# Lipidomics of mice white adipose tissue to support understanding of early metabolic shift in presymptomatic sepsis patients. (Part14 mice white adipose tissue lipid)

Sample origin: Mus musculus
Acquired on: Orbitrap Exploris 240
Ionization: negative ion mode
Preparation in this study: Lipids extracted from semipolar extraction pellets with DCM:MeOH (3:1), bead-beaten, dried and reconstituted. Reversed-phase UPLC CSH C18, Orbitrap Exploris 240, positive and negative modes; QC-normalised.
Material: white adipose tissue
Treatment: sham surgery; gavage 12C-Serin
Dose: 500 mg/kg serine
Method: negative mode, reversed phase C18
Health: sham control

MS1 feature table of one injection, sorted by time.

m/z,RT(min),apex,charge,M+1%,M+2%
879.040,4.44,3.8e5,-,-,-
1013.087,4.44,3.8e5,1,53,-
814.029,4.44,3.0e5,-,-,-
913.013,4.44,2.9e5,-,-,-
320.886,4.44,2.8e5,-,-,-
717.104,4.45,2.6e6,1,67,50
888.011,4.45,1.9e6,-,-,-
824.147,4.45,1.3e6,1,71,61
1338.268,4.45,1.1e6,1,114,82
299.027,4.45,8.6e5,-,-,-
761.147,4.45,7.8e5,1,65,72
1337.266,4.45,7.7e5,-,-,-
719.148,4.45,7.6e5,1,58,70
581.049,4.45,7.0e5,1,51,39
1248.218,4.45,6.4e5,1,104,84
1247.216,4.45,4.4e5,-,-,-
374.045,4.45,4.2e5,-,-,-
447.064,4.45,4.2e5,-,-,-
929.057,4.45,4.1e5,-,-,-
858.070,4.45,3.8e5,1,51,-
523.080,4.45,3.6e5,-,-,-
225.008,4.45,3.0e5,-,-,-
1159.164,4.45,3.0e5,-,-,-
898.037,4.45,2.9e5,1,61,-
297.047,4.46,2.2e6,1,23,15
371.066,4.46,1.8e6,1,24,25
373.045,4.46,8.2e5,-,-,-
567.087,4.46,7.0e5,1,45,-
522.083,4.46,6.5e5,-,-,-
873.046,4.46,4.4e5,1,52,-
599.059,4.46,4.0e5,-,-,-
739.088,4.46,3.7e5,1,66,-
820.133,4.46,3.5e5,-,-,-
611.132,4.46,3.2e5,-,-,-
1026.163,4.47,2.0e6,1,85,51
1025.161,4.47,1.6e6,-,-,-
1115.211,4.47,1.3e6,1,102,103
521.082,4.47,1.2e6,-,-,-
445.084,4.47,7.1e5,-,-,-
595.099,4.47,5.7e5,-,-,-
834.035,4.47,5.2e5,1,68,58
779.016,4.47,4.0e5,-,-,-
1324.142,4.47,2.9e5,-,-,-
824.003,4.48,9.2e5,1,72,76
683.135,4.48,8.2e5,1,54,45
722.050,4.48,7.6e5,1,62,50
1332.172,4.48,5.2e5,1,130,-
288.936,4.48,5.1e5,-,-,-
311.169,4.48,4.7e5,-,-,-
935.112,4.48,4.5e5,1,65,68
739.051,4.48,4.4e5,1,60,56
565.090,4.48,3.8e5,1,39,-
746.025,4.48,3.2e5,-,-,-
748.024,4.48,3.0e5,-,-,-
727.102,4.49,1.9e6,1,61,42
780.045,4.49,6.0e5,1,55,54
772.026,4.49,4.5e5,-,-,-
729.023,4.49,4.0e5,1,52,61
769.147,4.49,3.6e5,1,72,66
865.066,4.49,3.1e5,-,-,-
339.200,4.49,2.8e5,-,-,-
767.988,4.50,3.1e6,1,46,24
755.961,4.50,2.4e6,1,52,53
753.963,4.50,1.6e6,1,63,-
788.076,4.50,1.4e6,1,54,78
778.013,4.50,1.1e6,-,-,-
813.974,4.50,5.0e5,1,59,91
761.997,4.50,4.6e5,1,52,-
802.141,4.50,4.4e5,-,-,-
823.064,4.50,3.3e5,-,-,-
718.995,4.50,2.7e5,-,-,-
720.992,4.50,2.7e5,-,-,-
714.055,4.51,4.8e5,1,47,64
799.142,4.52,1.8e6,-,-,-
695.130,4.52,6.8e5,1,62,41
564.344,4.53,2.5e6,1,37,11
704.025,4.53,4.1e5,1,60,89
346.177,4.54,5.9e5,1,21,-
210.950,4.56,3.3e5,-,-,-
256.955,4.56,2.9e5,-,-,-
798.097,4.58,3.2e5,-,-,-
519.103,4.59,2.9e6,1,44,28
645.130,4.59,3.6e5,1,57,62
609.154,4.59,3.4e5,1,61,47
1324.145,4.59,3.0e5,1,71,49
1332.174,4.59,2.7e5,1,96,87
789.144,4.60,2.2e6,1,71,61
716.126,4.60,3.5e5,1,60,-
877.121,4.60,3.4e5,1,88,63
669.120,4.61,1.9e6,1,61,27
580.071,4.62,7.9e5,-,-,-
581.069,4.62,6.1e5,1,36,-
795.147,4.62,4.9e5,-,-,-
886.026,4.62,4.6e5,-,-,-
885.035,4.62,3.2e5,-,-,-
796.147,4.63,4.0e5,-,-,-
822.166,4.63,3.6e5,1,75,70
744.047,4.64,1.2e6,1,59,69
734.018,4.64,7.5e5,1,61,-
754.076,4.64,4.8e5,-,-,-
